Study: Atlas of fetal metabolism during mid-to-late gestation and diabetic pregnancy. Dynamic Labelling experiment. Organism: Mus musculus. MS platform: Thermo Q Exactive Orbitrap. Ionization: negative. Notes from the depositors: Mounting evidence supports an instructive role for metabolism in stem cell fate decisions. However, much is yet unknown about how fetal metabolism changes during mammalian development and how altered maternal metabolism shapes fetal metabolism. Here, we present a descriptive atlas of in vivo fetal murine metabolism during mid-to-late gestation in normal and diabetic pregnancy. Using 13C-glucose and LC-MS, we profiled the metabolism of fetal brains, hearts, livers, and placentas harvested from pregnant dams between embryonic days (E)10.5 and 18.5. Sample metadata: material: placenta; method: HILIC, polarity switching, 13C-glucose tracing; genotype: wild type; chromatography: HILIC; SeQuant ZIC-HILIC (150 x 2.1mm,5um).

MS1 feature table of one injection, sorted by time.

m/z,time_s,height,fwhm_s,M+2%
253.001,434,1.2e5,16,-
423.094,434,1.1e5,15,-
432.127,434,9.8e4,21,-
173.044,434,7.3e4,47,-
478.109,434,6.4e4,12,-
313.134,434,5.0e4,18,-
107.035,434,4.7e4,34,-
126.903,434,4.5e4,21,-
278.998,437,1.9e5,22,-
109.039,437,1.7e5,29,-
181.044,437,1.6e5,12,-
128.053,437,1.6e5,23,-
125.034,437,1.3e5,26,-
201.020,437,1.3e5,12,-
129.056,437,1.2e5,10,-
253.056,437,1.2e5,19,-
270.064,437,1.1e5,12,-
421.078,437,8.2e4,16,-
101.071,437,8.0e4,23,-
234.990,437,7.9e4,19,-
149.074,437,5.8e4,19,-
193.034,437,4.9e4,23,-
107.024,437,4.6e4,22,-
97.039,437,4.2e4,16,-
284.267,437,4.0e4,76,-
159.028,440,1.9e5,13,-
197.054,440,1.9e5,13,-
521.031,440,1.9e5,16,-
114.018,440,1.8e5,26,-
356.975,440,1.5e5,22,-
365.134,440,1.3e5,23,-
396.017,440,1.0e5,12,-
286.977,440,9.7e4,28,-
272.999,440,9.5e4,28,-
195.059,440,9.0e4,10,-
393.047,440,8.0e4,16,-
395.062,440,7.7e4,13,-
771.060,440,6.5e4,21,-
646.045,440,6.2e4,18,-
309.108,440,4.9e4,32,-
